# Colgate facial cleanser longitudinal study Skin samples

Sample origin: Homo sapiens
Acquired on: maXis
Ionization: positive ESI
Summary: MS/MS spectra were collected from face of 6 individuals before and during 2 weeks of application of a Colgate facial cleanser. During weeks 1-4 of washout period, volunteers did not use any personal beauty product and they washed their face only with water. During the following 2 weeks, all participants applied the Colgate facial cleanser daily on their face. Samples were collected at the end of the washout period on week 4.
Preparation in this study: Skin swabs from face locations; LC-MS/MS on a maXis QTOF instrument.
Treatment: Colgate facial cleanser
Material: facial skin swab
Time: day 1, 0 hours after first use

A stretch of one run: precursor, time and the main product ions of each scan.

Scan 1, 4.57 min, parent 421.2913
m/z 85.0294 | y 17; m/z 94.0621 | y 18; m/z 127.0774 | y 19; m/z 175.1394 | y 11; m/z 179.0804 | y 18; m/z 220.0976 | y 19; m/z 221.0733 | y 19; m/z 227.0891 | y 11; m/z 233.1431 | y 10; m/z 275.1101 | y 12; m/z 277.1768 | y 22; m/z 307.1512 | y 12; m/z 313.1873 | y 12; m/z 387.1689 | y 12; m/z 419.1941 | y 31; m/z 419.2336 | y 16; m/z 419.2696 | y 32; m/z 421.2897 | y 100

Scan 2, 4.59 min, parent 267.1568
m/z 95.0834 | y 3; m/z 109.1000 | y 10; m/z 111.0832 | y 10; m/z 111.1127 | y 8; m/z 161.1338 | y 9; m/z 179.1478 | y 12; m/z 203.1784 | y 6; m/z 210.0881 | y 10; m/z 213.1229 | y 7; m/z 215.1772 | y 5; m/z 221.0615 | y 6; m/z 227.9514 | y 4; m/z 231.1350 | y 13; m/z 238.1725 | y 2; m/z 249.1436 | y 26; m/z 251.2024 | y 4; m/z 267.1545 | y 100

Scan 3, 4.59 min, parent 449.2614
m/z 107.0688 | y 19; m/z 107.0847 | y 14; m/z 125.0993 | y 19; m/z 157.1187 | y 14; m/z 159.1116 | y 16; m/z 161.1343 | y 22; m/z 165.1247 | y 17; m/z 193.1159 | y 19; m/z 194.0923 | y 15; m/z 195.1036 | y 14; m/z 233.1176 | y 19; m/z 245.1167 | y 15; m/z 273.1299 | y 17; m/z 291.1519 | y 15; m/z 302.1448 | y 17; m/z 313.1905 | y 20; m/z 447.2480 | y 14; m/z 449.2651 | y 100

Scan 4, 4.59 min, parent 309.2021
m/z 81.0707 | y 30; m/z 95.0841 | y 35; m/z 121.0999 | y 28; m/z 159.0697 | y 31; m/z 161.1232 | y 31; m/z 173.1254 | y 27; m/z 201.0888 | y 16; m/z 210.1292 | y 29; m/z 236.0895 | y 37; m/z 248.1619 | y 27; m/z 291.1954 | y 58; m/z 307.1429 | y 39; m/z 307.1775 | y 14; m/z 307.2695 | y 35; m/z 309.2015 | y 100

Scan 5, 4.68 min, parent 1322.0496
m/z 240.2320 | y 100; m/z 241.2348 | y 19; m/z 266.1894 | y 2; m/z 343.2958 | y 87; m/z 344.2989 | y 22; m/z 345.2983 | y 6; m/z 682.6431 | y 2; m/z 685.5856 | y 74; m/z 686.5870 | y 44; m/z 687.5853 | y 6; m/z 757.2133 | y 2; m/z 1027.8707 | y 7; m/z 1028.8741 | y 10; m/z 1029.8746 | y 2; m/z 1133.1068 | y 2

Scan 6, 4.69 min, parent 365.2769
m/z 123.1159 | y 9; m/z 126.0527 | y 8; m/z 133.0800 | y 7; m/z 169.0586 | y 5; m/z 193.1398 | y 4; m/z 211.1275 | y 6; m/z 233.1501 | y 4; m/z 240.2337 | y 15; m/z 262.1790 | y 4; m/z 262.2099 | y 19; m/z 263.1707 | y 5; m/z 303.2525 | y 8; m/z 307.2753 | y 33; m/z 308.2786 | y 11; m/z 321.2761 | y 5; m/z 329.2104 | y 4; m/z 335.1891 | y 5; m/z 365.2812 | y 100

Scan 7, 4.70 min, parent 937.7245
m/z 240.2318 | y 100; m/z 241.2331 | y 19; m/z 343.2955 | y 49; m/z 344.2991 | y 13; m/z 685.5840 | y 40; m/z 686.5865 | y 16; m/z 687.5898 | y 6

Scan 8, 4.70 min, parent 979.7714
m/z 240.2323 | y 100; m/z 241.2337 | y 8; m/z 242.2414 | y 2; m/z 279.1556 | y 2; m/z 343.2944 | y 65; m/z 344.2965 | y 17; m/z 365.2867 | y 3; m/z 393.2277 | y 2; m/z 685.5839 | y 44; m/z 686.5851 | y 18; m/z 687.2651 | y 2; m/z 687.5908 | y 6

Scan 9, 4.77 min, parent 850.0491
m/z 256.9663 | y 3; m/z 431.9592 | y 3; m/z 441.0006 | y 3; m/z 451.9564 | y 4; m/z 523.9742 | y 4; m/z 543.9658 | y 11; m/z 563.9559 | y 7; m/z 583.9761 | y 5; m/z 655.9497 | y 3; m/z 655.9772 | y 4; m/z 656.9805 | y 3; m/z 675.9836 | y 16; m/z 693.9803 | y 4; m/z 695.9891 | y 3; m/z 808.0022 | y 100; m/z 809.0034 | y 22; m/z 810.0225 | y 6; m/z 850.0506 | y 47

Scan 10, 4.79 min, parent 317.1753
m/z 99.1152 | y 12; m/z 104.9606 | y 15; m/z 105.0327 | y 23; m/z 149.0560 | y 100; m/z 150.0653 | y 25; m/z 157.0864 | y 14; m/z 182.9528 | y 7; m/z 193.0918 | y 6; m/z 211.1063 | y 21; m/z 225.1197 | y 12; m/z 274.2935 | y 4; m/z 282.2834 | y 16; m/z 299.1601 | y 76; m/z 301.1690 | y 6

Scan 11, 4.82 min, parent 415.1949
m/z 97.0994 | y 15; m/z 142.1239 | y 19; m/z 155.0687 | y 20; m/z 171.0994 | y 18; m/z 227.1449 | y 15; m/z 263.0915 | y 28; m/z 315.1335 | y 33; m/z 317.1708 | y 20; m/z 327.1213 | y 44; m/z 333.1357 | y 50; m/z 333.2858 | y 15; m/z 335.1668 | y 14; m/z 351.1546 | y 100; m/z 367.2065 | y 15; m/z 369.1574 | y 71; m/z 379.2678 | y 27; m/z 397.1933 | y 17; m/z 415.1968 | y 20

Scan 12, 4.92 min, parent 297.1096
m/z 109.0968 | y 10; m/z 121.1028 | y 15; m/z 125.0565 | y 8; m/z 127.0742 | y 14; m/z 150.1421 | y 18; m/z 165.0865 | y 9; m/z 206.1075 | y 11; m/z 238.0993 | y 10; m/z 239.2341 | y 11; m/z 239.8434 | y 3; m/z 243.1971 | y 9; m/z 251.1990 | y 12; m/z 255.2281 | y 11; m/z 256.2714 | y 11; m/z 257.2391 | y 9; m/z 277.2120 | y 9; m/z 278.2258 | y 11; m/z 297.1077 | y 100

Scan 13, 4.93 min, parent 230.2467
m/z 113.1342 | y 31; m/z 230.2477 | y 100

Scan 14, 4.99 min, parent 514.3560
m/z 133.0845 | y 4; m/z 149.0968 | y 3; m/z 167.1085 | y 9; m/z 171.1377 | y 100; m/z 172.1424 | y 15; m/z 173.0980 | y 6; m/z 259.1110 | y 4; m/z 265.1579 | y 3; m/z 283.1534 | y 4; m/z 291.1456 | y 4; m/z 303.2142 | y 4; m/z 343.1499 | y 4; m/z 479.2973 | y 5; m/z 497.2202 | y 6; m/z 497.3395 | y 22; m/z 498.3402 | y 11; m/z 499.3294 | y 4; m/z 514.3566 | y 44

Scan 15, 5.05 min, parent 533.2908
m/z 141.0689 | y 10; m/z 149.0516 | y 10; m/z 171.1384 | y 13; m/z 181.0871 | y 15; m/z 197.0882 | y 12; m/z 213.1658 | y 10; m/z 255.1734 | y 9; m/z 255.2234 | y 9; m/z 287.1990 | y 9; m/z 291.2533 | y 10; m/z 307.0814 | y 14; m/z 332.0663 | y 10; m/z 391.2198 | y 11; m/z 402.2140 | y 11; m/z 403.2393 | y 10; m/z 411.2450 | y 9; m/z 417.6822 | y 9; m/z 533.2956 | y 100

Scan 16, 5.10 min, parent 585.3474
m/z 99.0423 | y 23; m/z 109.1049 | y 16; m/z 111.1223 | y 16; m/z 121.1033 | y 16; m/z 169.1961 | y 18; m/z 173.0917 | y 15; m/z 183.1749 | y 100; m/z 184.1844 | y 37; m/z 185.1805 | y 22; m/z 203.1176 | y 18; m/z 213.1191 | y 19; m/z 221.1156 | y 17; m/z 263.1941 | y 19; m/z 327.1178 | y 15; m/z 329.2717 | y 17; m/z 339.2213 | y 16; m/z 357.2714 | y 16; m/z 483.2809 | y 15

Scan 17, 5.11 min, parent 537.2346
m/z 97.0992 | y 4; m/z 125.0954 | y 4; m/z 133.0979 | y 5; m/z 155.1149 | y 6; m/z 239.1996 | y 16; m/z 261.1914 | y 7; m/z 321.2044 | y 5; m/z 339.1381 | y 7; m/z 357.2616 | y 88; m/z 358.2694 | y 11; m/z 439.2650 | y 71; m/z 440.2672 | y 19; m/z 441.2719 | y 7; m/z 457.2793 | y 15; m/z 458.2764 | y 5; m/z 474.2856 | y 4; m/z 479.3032 | y 6; m/z 537.2393 | y 100

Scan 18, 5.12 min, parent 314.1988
m/z 105.0309 | y 38; m/z 149.0594 | y 100; m/z 150.0556 | y 23; m/z 179.1130 | y 15; m/z 181.1309 | y 26; m/z 181.1556 | y 14; m/z 185.1076 | y 24; m/z 211.0932 | y 17; m/z 217.2190 | y 33; m/z 224.0836 | y 16; m/z 234.2415 | y 52; m/z 249.2242 | y 31; m/z 269.1840 | y 17; m/z 277.2115 | y 40; m/z 279.2365 | y 24; m/z 295.2200 | y 18; m/z 296.2196 | y 20; m/z 312.2180 | y 21

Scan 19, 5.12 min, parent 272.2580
m/z 193.1540 | y 4; m/z 224.2334 | y 17; m/z 226.1764 | y 16; m/z 235.1654 | y 23; m/z 237.1964 | y 11; m/z 243.1365 | y 9; m/z 254.2452 | y 100; m/z 255.1655 | y 15; m/z 255.1918 | y 7; m/z 255.2526 | y 29; m/z 256.2557 | y 16

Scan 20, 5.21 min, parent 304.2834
m/z 93.0744 | y 8; m/z 107.0863 | y 10; m/z 111.1189 | y 12; m/z 121.0996 | y 11; m/z 184.2054 | y 11; m/z 187.1455 | y 17; m/z 191.1012 | y 8; m/z 225.1235 | y 14; m/z 229.1572 | y 11; m/z 267.2306 | y 19; m/z 271.1750 | y 19; m/z 273.1810 | y 19; m/z 281.1007 | y 8; m/z 285.2397 | y 15; m/z 286.2474 | y 5; m/z 304.2811 | y 100

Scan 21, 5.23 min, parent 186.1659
m/z 93.0754 | y 15; m/z 100.0715 | y 10; m/z 107.0852 | y 13; m/z 114.0928 | y 30; m/z 126.0913 | y 19; m/z 128.1060 | y 87; m/z 129.1113 | y 16; m/z 142.1210 | y 100; m/z 156.1373 | y 34; m/z 168.1334 | y 23; m/z 169.1170 | y 12; m/z 169.1430 | y 10; m/z 170.1517 | y 50; m/z 171.0650 | y 12; m/z 182.1578 | y 19; m/z 183.1547 | y 11

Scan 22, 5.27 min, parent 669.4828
m/z 126.0529 | y 3; m/z 197.1001 | y 2; m/z 268.2623 | y 11; m/z 269.2679 | y 4; m/z 290.2434 | y 3; m/z 291.2469 | y 4; m/z 296.1655 | y 2; m/z 335.2997 | y 15; m/z 371.3282 | y 5; m/z 379.2079 | y 2; m/z 393.3070 | y 100; m/z 394.3120 | y 29; m/z 395.3074 | y 5; m/z 437.1763 | y 5; m/z 490.3347 | y 2; m/z 491.3461 | y 3; m/z 571.3434 | y 3; m/z 645.3629 | y 2

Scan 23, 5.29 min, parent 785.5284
m/z 125.0949 | y 38; m/z 152.0626 | y 15; m/z 163.0811 | y 21; m/z 163.1512 | y 20; m/z 165.0924 | y 17; m/z 175.0754 | y 21; m/z 247.1691 | y 23; m/z 268.2632 | y 86; m/z 311.2419 | y 15; m/z 315.1749 | y 16; m/z 317.1602 | y 17; m/z 371.3362 | y 100; m/z 372.3262 | y 19; m/z 401.2299 | y 18; m/z 451.2355 | y 17; m/z 454.3220 | y 16; m/z 703.4335 | y 18; m/z 783.4612 | y 17

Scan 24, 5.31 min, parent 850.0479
m/z 228.9131 | y 3; m/z 269.9355 | y 4; m/z 299.9282 | y 9; m/z 317.9371 | y 3; m/z 320.9228 | y 5; m/z 391.9375 | y 4; m/z 411.9364 | y 4; m/z 431.9423 | y 3; m/z 449.9521 | y 3; m/z 451.9539 | y 4; m/z 543.9579 | y 6; m/z 563.9635 | y 4; m/z 583.9814 | y 4; m/z 675.9734 | y 12; m/z 693.9944 | y 4; m/z 808.0024 | y 100; m/z 808.9976 | y 14; m/z 850.0461 | y 37

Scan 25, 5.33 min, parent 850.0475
m/z 155.0014 | y 3; m/z 236.9558 | y 4; m/z 245.9411 | y 3; m/z 249.8984 | y 4; m/z 319.9319 | y 3; m/z 431.9525 | y 3; m/z 451.9557 | y 5; m/z 471.9445 | y 3; m/z 523.9570 | y 3; m/z 543.9649 | y 3; m/z 563.9659 | y 5; m/z 583.9601 | y 3; m/z 635.9734 | y 3; m/z 675.9840 | y 7; m/z 807.9996 | y 100; m/z 809.0070 | y 17; m/z 810.0131 | y 3; m/z 850.0527 | y 37

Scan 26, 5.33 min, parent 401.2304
m/z 107.0675 | y 89; m/z 117.0713 | y 11; m/z 159.0657 | y 15; m/z 166.1322 | y 14; m/z 181.1263 | y 10; m/z 187.0289 | y 62; m/z 205.0390 | y 20; m/z 261.2443 | y 61; m/z 290.2193 | y 12; m/z 305.2707 | y 17; m/z 341.2002 | y 100; m/z 347.2658 | y 10; m/z 351.1425 | y 17; m/z 361.1840 | y 14; m/z 379.1710 | y 16; m/z 379.1955 | y 13; m/z 383.2614 | y 11; m/z 399.2636 | y 14

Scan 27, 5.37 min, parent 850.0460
m/z 227.9202 | y 4; m/z 236.1440 | y 3; m/z 236.9613 | y 4; m/z 248.9088 | y 3; m/z 258.9572 | y 4; m/z 317.9465 | y 3; m/z 319.9395 | y 4; m/z 389.9478 | y 3; m/z 451.9634 | y 3; m/z 543.9673 | y 3; m/z 563.9680 | y 9; m/z 635.9587 | y 6; m/z 655.9731 | y 3; m/z 656.0026 | y 3; m/z 675.9821 | y 13; m/z 808.0009 | y 100; m/z 809.0112 | y 13; m/z 850.0494 | y 34

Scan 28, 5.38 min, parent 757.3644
m/z 163.0772 | y 12; m/z 163.1500 | y 12; m/z 165.0911 | y 13; m/z 255.1531 | y 14; m/z 275.1641 | y 14; m/z 289.1480 | y 13; m/z 313.1681 | y 14; m/z 315.1438 | y 11; m/z 316.1616 | y 12; m/z 345.2728 | y 14; m/z 385.3035 | y 12; m/z 533.3720 | y 13; m/z 577.3896 | y 73; m/z 578.4011 | y 26; m/z 659.3961 | y 100; m/z 660.4017 | y 24; m/z 677.3880 | y 13; m/z 757.3543 | y 80

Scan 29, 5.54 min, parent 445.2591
m/z 99.0453 | y 6; m/z 151.0958 | y 19; m/z 181.0906 | y 5; m/z 195.1256 | y 9; m/z 199.2082 | y 6; m/z 253.1562 | y 5; m/z 259.1768 | y 5; m/z 305.2689 | y 100; m/z 306.2729 | y 14; m/z 307.2810 | y 6; m/z 349.3002 | y 12; m/z 351.1601 | y 6; m/z 371.1492 | y 5; m/z 375.1734 | y 5; m/z 385.2240 | y 5; m/z 393.1982 | y 5; m/z 398.1930 | y 6; m/z 443.2971 | y 6

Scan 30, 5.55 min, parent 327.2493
m/z 97.1026 | y 7; m/z 121.0669 | y 6; m/z 123.1118 | y 4; m/z 219.2095 | y 7; m/z 231.1776 | y 10; m/z 235.1315 | y 8; m/z 264.2664 | y 6; m/z 279.2342 | y 6; m/z 284.2968 | y 7; m/z 285.2836 | y 9; m/z 291.1961 | y 5; m/z 292.1556 | y 11; m/z 308.2958 | y 25; m/z 327.2468 | y 100

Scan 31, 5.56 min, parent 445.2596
m/z 89.0554 | y 5; m/z 133.0844 | y 4; m/z 151.0966 | y 10; m/z 153.1073 | y 4; m/z 173.1274 | y 3; m/z 205.0986 | y 3; m/z 293.2159 | y 3; m/z 296.6784 | y 4; m/z 305.2671 | y 100; m/z 306.2739 | y 27; m/z 337.1312 | y 3; m/z 339.1633 | y 3; m/z 349.2947 | y 12; m/z 364.3089 | y 3; m/z 367.3437 | y 3; m/z 423.1761 | y 3; m/z 443.2729 | y 3; m/z 445.2643 | y 6

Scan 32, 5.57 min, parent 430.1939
m/z 89.0584 | y 6; m/z 125.0956 | y 5; m/z 133.0862 | y 17; m/z 142.9366 | y 6; m/z 151.0303 | y 7; m/z 155.1776 | y 6; m/z 177.1041 | y 4; m/z 195.1218 | y 92; m/z 224.1309 | y 5; m/z 227.1249 | y 11; m/z 228.1761 | y 4; m/z 333.2477 | y 7; m/z 349.2253 | y 11; m/z 349.2939 | y 100; m/z 350.2361 | y 5; m/z 350.2999 | y 8; m/z 413.2948 | y 5; m/z 430.1931 | y 43

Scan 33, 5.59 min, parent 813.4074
m/z 107.0823 | y 6; m/z 177.0920 | y 6; m/z 327.2515 | y 46; m/z 328.2547 | y 6; m/z 371.2773 | y 17; m/z 372.2873 | y 6; m/z 407.2173 | y 5; m/z 409.2197 | y 11; m/z 429.1899 | y 100; m/z 430.1934 | y 12; m/z 431.1894 | y 8; m/z 431.2157 | y 6; m/z 451.2316 | y 7; m/z 453.2473 | y 6; m/z 667.4127 | y 5; m/z 733.4468 | y 33; m/z 734.4565 | y 12; m/z 735.4100 | y 4

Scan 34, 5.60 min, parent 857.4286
m/z 167.1077 | y 2; m/z 327.2508 | y 12; m/z 328.2534 | y 3; m/z 371.2751 | y 86; m/z 372.2823 | y 12; m/z 373.2808 | y 2; m/z 429.1850 | y 4; m/z 451.2348 | y 5; m/z 452.2390 | y 4; m/z 453.2347 | y 2; m/z 473.2147 | y 100; m/z 474.2173 | y 30; m/z 777.4767 | y 25; m/z 778.4776 | y 5; m/z 779.4770 | y 3

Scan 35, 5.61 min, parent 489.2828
m/z 89.0592 | y 3; m/z 133.0845 | y 4; m/z 177.1117 | y 5; m/z 195.1215 | y 18; m/z 207.0002 | y 2; m/z 239.1530 | y 5; m/z 349.2938 | y 100; m/z 350.2953 | y 17; m/z 392.2405 | y 2; m/z 393.3212 | y 13; m/z 410.3435 | y 2; m/z 411.3427 | y 2; m/z 429.2431 | y 3

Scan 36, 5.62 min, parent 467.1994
m/z 109.0995 | y 7; m/z 124.0880 | y 8; m/z 165.0934 | y 7; m/z 211.1344 | y 15; m/z 229.1455 | y 13; m/z 234.0762 | y 8; m/z 247.1620 | y 12; m/z 255.1581 | y 9; m/z 273.1662 | y 11; m/z 317.1993 | y 17; m/z 343.2159 | y 12; m/z 361.2307 | y 29; m/z 386.3003 | y 10; m/z 387.2465 | y 72; m/z 388.2478 | y 15; m/z 405.2583 | y 11; m/z 407.1952 | y 10; m/z 467.2013 | y 100

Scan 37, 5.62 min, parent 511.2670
m/z 371.2750 | y 100; m/z 372.2818 | y 12; m/z 373.2881 | y 3; m/z 429.3148 | y 2; m/z 451.2351 | y 16; m/z 452.2436 | y 4; m/z 467.2011 | y 3; m/z 468.1808 | y 3

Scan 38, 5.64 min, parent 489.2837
m/z 99.0797 | y 2; m/z 133.0830 | y 10; m/z 166.0917 | y 3; m/z 177.1093 | y 2; m/z 185.0001 | y 3; m/z 195.1233 | y 14; m/z 217.1208 | y 3; m/z 239.1506 | y 10; m/z 349.2934 | y 100; m/z 350.2933 | y 19; m/z 351.3020 | y 4; m/z 393.3204 | y 20; m/z 394.3241 | y 9; m/z 407.3162 | y 3; m/z 410.3458 | y 18; m/z 411.3493 | y 8; m/z 429.2538 | y 3; m/z 487.3166 | y 4

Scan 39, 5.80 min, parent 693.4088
m/z 115.0688 | y 5; m/z 131.0632 | y 5; m/z 133.0862 | y 19; m/z 148.9883 | y 15; m/z 177.1117 | y 14; m/z 221.1362 | y 6; m/z 287.2548 | y 8; m/z 327.1967 | y 5; m/z 341.2612 | y 5; m/z 354.2273 | y 6; m/z 359.1871 | y 100; m/z 360.1896 | y 11; m/z 459.2827 | y 10; m/z 573.4037 | y 14; m/z 574.4016 | y 7; m/z 613.4503 | y 84; m/z 614.4504 | y 29; m/z 673.4249 | y 5

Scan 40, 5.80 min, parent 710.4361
m/z 133.0861 | y 10; m/z 177.1101 | y 11; m/z 184.0705 | y 7; m/z 199.2036 | y 19; m/z 207.1049 | y 8; m/z 211.0983 | y 8; m/z 227.1966 | y 8; m/z 249.1625 | y 8; m/z 288.2588 | y 7; m/z 297.2993 | y 10; m/z 354.2360 | y 8; m/z 359.1832 | y 28; m/z 360.1911 | y 8; m/z 393.1733 | y 15; m/z 613.4517 | y 8; m/z 630.4739 | y 100; m/z 631.4789 | y 60; m/z 635.4336 | y 15

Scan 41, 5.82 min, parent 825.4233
m/z 175.0936 | y 2; m/z 177.1141 | y 3; m/z 243.2263 | y 2; m/z 288.2560 | y 2; m/z 296.2946 | y 6; m/z 297.2957 | y 1; m/z 399.3583 | y 6; m/z 529.3378 | y 2; m/z 705.4723 | y 7; m/z 706.4717 | y 2; m/z 707.4903 | y 2; m/z 723.4844 | y 4; m/z 724.4868 | y 6; m/z 725.4899 | y 7; m/z 726.4780 | y 1; m/z 745.5296 | y 11; m/z 746.5253 | y 4; m/z 825.4252 | y 100

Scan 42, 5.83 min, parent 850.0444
m/z 155.9892 | y 3; m/z 216.9453 | y 3; m/z 296.2954 | y 8; m/z 297.2955 | y 4; m/z 349.1520 | y 2; m/z 399.3581 | y 14; m/z 405.2346 | y 3; m/z 578.3979 | y 3; m/z 587.3134 | y 2; m/z 655.9938 | y 4; m/z 675.9313 | y 2; m/z 675.9847 | y 5; m/z 767.5151 | y 100; m/z 768.5124 | y 67; m/z 769.5286 | y 13; m/z 770.5182 | y 7; m/z 808.0023 | y 32; m/z 850.0487 | y 7

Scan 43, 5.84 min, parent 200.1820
m/z 101.0815 | y 13; m/z 114.0870 | y 20; m/z 128.1060 | y 100; m/z 129.1185 | y 17; m/z 142.1203 | y 53; m/z 143.1228 | y 13; m/z 156.1288 | y 9; m/z 161.1294 | y 18; m/z 163.1467 | y 25; m/z 168.1353 | y 11; m/z 170.1580 | y 17; m/z 171.1503 | y 9; m/z 181.0536 | y 11; m/z 181.1525 | y 18; m/z 182.1554 | y 20; m/z 184.1667 | y 35; m/z 187.1091 | y 16; m/z 196.1683 | y 12

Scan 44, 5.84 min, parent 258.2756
m/z 99.1153 | y 7; m/z 143.1083 | y 8; m/z 156.1316 | y 3; m/z 157.1023 | y 5; m/z 183.1671 | y 11; m/z 193.1912 | y 5; m/z 197.1875 | y 12; m/z 203.1764 | y 8; m/z 213.1273 | y 6; m/z 222.1833 | y 7; m/z 241.2179 | y 7; m/z 258.2780 | y 100

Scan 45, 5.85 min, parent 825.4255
m/z 117.0670 | y 7; m/z 133.0865 | y 8; m/z 177.1142 | y 8; m/z 193.1265 | y 6; m/z 267.1584 | y 7; m/z 296.2911 | y 35; m/z 341.2084 | y 6; m/z 399.3562 | y 38; m/z 401.3868 | y 8; m/z 421.2260 | y 6; m/z 705.4727 | y 20; m/z 723.4731 | y 7; m/z 724.4711 | y 9; m/z 725.4846 | y 6; m/z 745.5350 | y 27; m/z 746.5490 | y 12; m/z 747.5423 | y 8; m/z 825.4227 | y 100

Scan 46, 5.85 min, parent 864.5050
m/z 165.1290 | y 4; m/z 221.1140 | y 4; m/z 296.2925 | y 31; m/z 297.2980 | y 5; m/z 297.3213 | y 4; m/z 303.1918 | y 4; m/z 399.3540 | y 27; m/z 400.3583 | y 23; m/z 467.3087 | y 5; m/z 469.3300 | y 4; m/z 567.3165 | y 5; m/z 621.3738 | y 5; m/z 767.5112 | y 100; m/z 768.5162 | y 43; m/z 769.4783 | y 4; m/z 769.5374 | y 6; m/z 847.4896 | y 5; m/z 861.4537 | y 11

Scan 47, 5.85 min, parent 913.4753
m/z 296.2955 | y 61; m/z 297.2910 | y 17; m/z 298.2993 | y 11; m/z 383.2473 | y 7; m/z 399.3596 | y 54; m/z 400.3559 | y 12; m/z 793.5326 | y 11; m/z 794.5312 | y 8; m/z 795.5420 | y 11; m/z 801.5005 | y 7; m/z 811.5432 | y 12; m/z 812.5418 | y 16; m/z 813.5339 | y 16; m/z 833.5731 | y 17; m/z 833.5995 | y 15; m/z 834.6017 | y 10; m/z 911.3558 | y 9; m/z 913.4774 | y 100

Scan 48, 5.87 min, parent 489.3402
m/z 89.0575 | y 21; m/z 118.0922 | y 9; m/z 131.0662 | y 9; m/z 133.0858 | y 10; m/z 161.0943 | y 8; m/z 184.0682 | y 10; m/z 231.1391 | y 8; m/z 273.2260 | y 10; m/z 299.1883 | y 9; m/z 327.1397 | y 8; m/z 331.1898 | y 9; m/z 337.2729 | y 8; m/z 384.3474 | y 14; m/z 387.2552 | y 9; m/z 397.2436 | y 9; m/z 469.2753 | y 10; m/z 481.2767 | y 10; m/z 489.3409 | y 100

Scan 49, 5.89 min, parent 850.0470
m/z 77.9858 | y 3; m/z 227.9308 | y 3; m/z 236.9609 | y 3; m/z 245.9358 | y 5; m/z 319.9314 | y 3; m/z 339.9388 | y 5; m/z 431.9523 | y 5; m/z 460.9835 | y 3; m/z 543.9515 | y 3; m/z 563.9551 | y 6; m/z 564.9636 | y 3; m/z 655.9733 | y 4; m/z 675.9836 | y 15; m/z 767.5057 | y 4; m/z 808.0037 | y 100; m/z 809.0019 | y 19; m/z 811.0260 | y 3; m/z 850.0466 | y 46

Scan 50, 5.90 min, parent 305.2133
m/z 85.0979 | y 20; m/z 91.0507 | y 27; m/z 92.0545 | y 24; m/z 97.0629 | y 26; m/z 97.0985 | y 43; m/z 115.0734 | y 14; m/z 125.1307 | y 33; m/z 135.1158 | y 23; m/z 153.0893 | y 18; m/z 165.0903 | y 13; m/z 166.1658 | y 18; m/z 193.0885 | y 57; m/z 211.2021 | y 15; m/z 212.2339 | y 7; m/z 235.1331 | y 19; m/z 287.1556 | y 20; m/z 305.2148 | y 100

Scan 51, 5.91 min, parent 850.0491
m/z 228.9096 | y 3; m/z 247.9304 | y 3; m/z 250.9033 | y 3; m/z 299.9413 | y 5; m/z 319.9312 | y 5; m/z 339.9402 | y 5; m/z 414.9396 | y 3; m/z 431.9398 | y 3; m/z 543.9583 | y 6; m/z 563.9696 | y 7; m/z 583.9728 | y 5; m/z 635.9736 | y 3; m/z 655.9722 | y 7; m/z 675.9768 | y 14; m/z 807.9987 | y 100; m/z 809.0092 | y 21; m/z 810.0161 | y 4; m/z 850.0477 | y 33

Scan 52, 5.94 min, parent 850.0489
m/z 227.9266 | y 6; m/z 236.9617 | y 3; m/z 319.9380 | y 3; m/z 451.9537 | y 4; m/z 469.2855 | y 3; m/z 543.9649 | y 7; m/z 563.9681 | y 3; m/z 583.9630 | y 3; m/z 655.9692 | y 6; m/z 656.0111 | y 3; m/z 675.9739 | y 10; m/z 676.9663 | y 3; m/z 695.9834 | y 3; m/z 808.0027 | y 100; m/z 809.0170 | y 10; m/z 809.9854 | y 4; m/z 810.0139 | y 4; m/z 850.0453 | y 37

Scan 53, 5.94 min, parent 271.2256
m/z 95.0874 | y 64; m/z 112.0841 | y 100; m/z 121.0947 | y 46; m/z 123.1112 | y 94; m/z 175.1477 | y 65; m/z 185.1861 | y 87; m/z 193.1992 | y 71; m/z 207.2155 | y 47; m/z 226.2188 | y 74; m/z 229.1804 | y 58; m/z 229.2156 | y 72; m/z 235.2094 | y 87; m/z 253.2167 | y 49; m/z 254.2536 | y 67; m/z 254.2850 | y 64

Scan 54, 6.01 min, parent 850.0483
m/z 236.9541 | y 3; m/z 269.9415 | y 3; m/z 299.9224 | y 5; m/z 319.9301 | y 8; m/z 337.9424 | y 3; m/z 349.9481 | y 3; m/z 353.9823 | y 2; m/z 359.2184 | y 2; m/z 431.9482 | y 6; m/z 543.9568 | y 6; m/z 563.9639 | y 6; m/z 583.9755 | y 4; m/z 636.9673 | y 3; m/z 675.9781 | y 10; m/z 808.0036 | y 100; m/z 809.0042 | y 16; m/z 850.0449 | y 36

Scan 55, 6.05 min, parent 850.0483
m/z 124.0768 | y 3; m/z 299.9255 | y 2; m/z 319.9345 | y 4; m/z 339.9428 | y 3; m/z 359.9446 | y 2; m/z 431.9390 | y 4; m/z 523.9516 | y 3; m/z 541.9711 | y 3; m/z 543.9604 | y 6; m/z 563.9693 | y 5; m/z 635.9513 | y 3; m/z 655.9694 | y 4; m/z 675.9828 | y 7; m/z 676.9960 | y 4; m/z 807.9995 | y 100; m/z 809.0058 | y 22; m/z 809.9894 | y 5; m/z 850.0524 | y 46

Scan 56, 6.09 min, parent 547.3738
m/z 133.0825 | y 21; m/z 133.1000 | y 14; m/z 159.0863 | y 18; m/z 169.1211 | y 17; m/z 177.1031 | y 15; m/z 255.2292 | y 34; m/z 256.2314 | y 16; m/z 261.1496 | y 15; m/z 272.2588 | y 49; m/z 317.1677 | y 22; m/z 372.2260 | y 17; m/z 442.2715 | y 14; m/z 443.2736 | y 17; m/z 451.3566 | y 24; m/z 468.3825 | y 42; m/z 469.3821 | y 36; m/z 545.3464 | y 22; m/z 547.3747 | y 100

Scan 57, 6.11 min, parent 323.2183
m/z 125.0531 | y 6; m/z 175.1460 | y 12; m/z 193.1620 | y 6; m/z 209.1845 | y 7; m/z 219.2081 | y 12; m/z 230.1598 | y 13; m/z 254.2244 | y 10; m/z 259.2267 | y 4; m/z 289.2516 | y 9; m/z 295.1863 | y 7; m/z 304.2380 | y 4; m/z 307.2715 | y 15; m/z 321.2357 | y 7; m/z 323.2167 | y 100

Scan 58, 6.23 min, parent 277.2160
m/z 93.0681 | y 16; m/z 95.0712 | y 16; m/z 121.0641 | y 14; m/z 135.1186 | y 17; m/z 151.1082 | y 16; m/z 159.1234 | y 20; m/z 165.0429 | y 15; m/z 177.1258 | y 21; m/z 197.1063 | y 10; m/z 203.1785 | y 16; m/z 206.1115 | y 18; m/z 208.1338 | y 19; m/z 261.1877 | y 17; m/z 261.2243 | y 31; m/z 277.2124 | y 100

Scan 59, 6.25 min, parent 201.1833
m/z 165.0938 | y 9; m/z 201.1816 | y 100

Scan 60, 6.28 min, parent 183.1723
m/z 81.0671 | y 16; m/z 83.0911 | y 25; m/z 85.1044 | y 23; m/z 95.0878 | y 55; m/z 97.0976 | y 23; m/z 109.1058 | y 34; m/z 123.1118 | y 19; m/z 165.1611 | y 28; m/z 177.9738 | y 16; m/z 183.1718 | y 100
